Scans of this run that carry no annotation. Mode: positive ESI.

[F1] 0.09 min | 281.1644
98.975=2
121.028=5
122.033=5
123.033=7
149.023=54
150.026=77
151.027=100
159.002=2
205.086=7
206.089=7
207.092=25
281.166=33

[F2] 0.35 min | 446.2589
87.041=4
88.062=4
89.056=6
103.036=10
131.067=3
133.082=10
147.060=3
175.086=3
177.037=29
177.107=8
179.034=44
181.031=9
196.055=3
207.084=3
207.115=3
208.088=3
221.131=3
230.035=4
232.034=8
234.030=4
235.112=6
283.040=6
285.037=32
287.033=17
323.155=3
336.046=4
338.036=24
340.036=29
383.225=5
391.047=3
405.295=5
411.182=3
411.214=5
411.239=4
429.153=3
429.219=100

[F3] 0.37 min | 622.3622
112.894=100
114.893=62
244.784=19
246.784=19
252.859=19
268.831=43
270.826=31
272.788=16
292.871=16
294.872=21
302.744=23
304.735=17
306.744=16
322.712=25
334.689=24
338.687=16
388.717=15
390.707=19
408.269=22
422.660=16
424.651=19
432.736=15
448.656=15
458.678=25
466.750=22
490.693=25
504.656=32
512.553=16
514.557=55
516.560=29
524.754=15
540.573=19
540.887=16
605.237=15
605.339=39
614.512=21

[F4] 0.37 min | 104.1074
58.065=17
59.075=2
60.081=26
104.105=100

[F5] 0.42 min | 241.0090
67.055=5
71.050=5
98.917=10
98.973=39
100.916=4
107.047=7
112.894=58
114.890=5
120.927=60
120.964=32
136.943=8
139.036=5
140.000=19
157.103=4
159.000=5
159.032=11
166.946=16
167.068=6
180.930=12
180.947=27
180.979=47
181.022=6
181.044=6
181.084=100
181.104=4
206.129=10
209.110=4
223.098=47
223.113=27
223.136=6
226.069=9

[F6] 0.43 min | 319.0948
94.929=1
96.922=1
112.896=1
136.939=11
138.938=20
138.991=1
218.941=5
220.941=11
221.059=1
233.036=3
236.916=6
237.032=1
237.047=1
237.084=1
237.114=1
258.972=1
274.911=1
301.121=1
302.112=1
319.097=100

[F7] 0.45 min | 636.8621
112.897=22
136.938=11
166.949=16
176.872=8
218.940=15
292.875=44
300.949=13
330.941=11
332.900=8
374.889=9
398.921=9
425.127=9
425.137=8
440.899=9
441.157=9
456.878=22
456.899=8
456.952=9
472.842=11
472.862=15
473.076=8
538.868=36
538.902=23
539.035=18
554.865=15
554.896=13
554.997=9
576.864=11
576.931=9
576.957=11
576.993=21
577.079=14
636.860=100

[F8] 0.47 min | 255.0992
79.053=2
109.098=2
114.889=1
116.083=2
121.100=3
123.115=2
133.100=1
135.078=2
135.117=2
137.092=1
159.115=2
163.079=2
167.069=3
179.070=1
181.080=3
183.089=1
191.146=2
194.096=7
195.018=2
195.092=4
195.139=8
196.947=1
199.097=2
205.129=1
209.165=2
214.100=2
219.141=2
223.131=6
223.163=1
225.056=1
227.116=3
237.100=3
237.119=2
237.150=8
237.183=3
255.102=100

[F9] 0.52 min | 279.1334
121.028=4
149.023=100
205.086=12

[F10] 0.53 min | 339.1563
59.062=1
98.976=1
121.103=1
135.113=1
136.941=1
147.068=1
158.996=1
159.124=1
209.053=1
209.068=1
219.008=2
219.108=1
222.188=3
235.064=1
251.116=2
251.158=1
256.969=3
257.075=1
257.111=2
265.086=2
265.139=1
278.952=3
279.054=1
279.105=1
279.163=2
279.963=1
280.091=1
303.052=1
303.194=1
307.139=2
321.190=1
321.210=1
321.232=1
322.167=1
322.202=3
339.154=100

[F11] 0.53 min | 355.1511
59.064=19
143.082=19
159.121=14
160.059=29
165.074=26
173.101=22
173.135=12
195.117=20
197.125=18
201.086=45
247.095=65
251.011=15
257.071=24
257.108=15
265.010=18
267.114=15
273.105=28
273.129=22
273.179=12
293.024=13
294.922=25
294.935=28
294.992=100
297.155=13
299.144=24
302.209=13
302.232=13
309.007=76
320.133=13
320.189=37
323.182=23
337.223=46
337.256=29
338.129=17
338.153=55
338.233=50

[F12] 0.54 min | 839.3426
425.137=33
453.168=100
839.343=14

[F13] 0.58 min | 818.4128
119.085=9
135.079=2
281.137=5
387.181=26
404.208=15
415.212=100
432.239=50
818.413=35

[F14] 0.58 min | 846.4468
119.085=10
135.080=3
281.138=7
295.116=2
397.197=2
415.211=100
432.238=49
846.444=23

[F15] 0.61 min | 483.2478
59.062=1
69.046=21
97.073=1
119.084=7
135.079=2
219.181=1
225.100=1
226.179=2
388.192=1
397.184=2
410.123=1
415.215=20
422.931=1
423.188=1
423.224=3
425.125=1
425.158=1
429.334=1
430.269=1
448.353=2
463.198=1
466.186=4
466.228=1
481.716=4
483.247=100

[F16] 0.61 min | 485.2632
59.060=1
69.047=2
70.047=2
71.062=29
135.082=1
198.033=1
283.181=1
284.171=2
320.940=1
387.150=2
425.132=4
432.310=1
450.330=1
468.333=2
468.355=1
468.368=1
485.263=100

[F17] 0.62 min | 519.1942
437.195=100
459.179=4
519.197=16

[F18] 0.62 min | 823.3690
409.161=26
437.195=100
453.171=9
823.371=43

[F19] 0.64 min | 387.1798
69.034=1
77.040=1
79.055=1
93.069=1
102.127=2
105.070=44
119.048=2
121.065=9
129.055=1
133.064=1
147.065=1
175.015=8
231.079=2
263.098=2
267.127=4
275.070=3
281.102=1
286.140=1
331.129=32
369.169=2
387.185=100

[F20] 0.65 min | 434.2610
107.086=3
119.085=38
120.089=26
121.092=7
135.080=15
136.084=11
137.086=4
281.138=2
282.142=6
283.143=9
399.205=2
416.217=4
417.219=100

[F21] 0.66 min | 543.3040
87.056=12
128.119=3
129.101=73
129.137=13
231.249=2
301.131=3
328.207=3
437.196=21
453.151=2
456.254=6
469.167=2
490.156=3
508.349=7
526.371=6
543.308=100

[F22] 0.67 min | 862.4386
119.085=6
135.081=2
279.125=2
281.133=3
297.134=13
415.208=100
431.206=16
432.240=42
448.234=9
454.178=2
862.440=36

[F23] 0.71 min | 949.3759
437.191=4
453.168=100
475.149=7
535.170=44
535.286=2
867.379=5
889.357=29
949.377=50

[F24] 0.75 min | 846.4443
119.085=9
135.080=3
281.138=6
415.212=100
432.240=41
846.445=21

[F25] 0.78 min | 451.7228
123.076=24
237.186=11
334.289=67
334.299=54
398.324=73
405.340=49
410.175=30
415.312=100
416.304=30
416.318=100
433.321=77
433.338=31
434.896=46

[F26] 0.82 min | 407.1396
201.121=1
266.142=1
334.132=2
345.188=1
347.007=1
347.027=3
347.147=1
347.223=1
351.083=1
361.177=3
372.244=1
389.176=1
390.193=1
390.212=1
407.140=100

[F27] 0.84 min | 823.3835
407.181=3
408.186=3
409.175=27
409.251=4
437.192=100
438.193=3
453.167=12
454.172=8
455.169=14
823.379=66

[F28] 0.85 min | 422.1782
85.030=4
105.072=3
175.013=9
287.147=2
293.036=20
349.097=73
359.294=2
387.258=3
404.324=3
405.160=100
405.312=4

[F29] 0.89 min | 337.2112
59.063=100
127.040=2
133.061=6
161.129=2
187.110=2
207.130=2
214.949=4
277.181=4
279.086=5
279.099=7
301.215=5
305.205=3
319.222=3
319.263=8
320.173=4

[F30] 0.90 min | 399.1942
59.062=3
83.049=5
119.085=14
175.011=5
227.044=10
235.151=6
256.964=3
257.057=3
283.104=4
287.065=18
317.110=11
338.975=2
343.131=100
364.293=2
381.318=3
382.280=5
382.309=4
399.194=87

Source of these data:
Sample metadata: run type: pooled QC; method: positive mode QTOF lipidomics
Study: Metabolomics Workbench ST000678 - GNPS - Functional genomics study on Non Alcoholic fatty liver disease (NAFLD)
MassIVE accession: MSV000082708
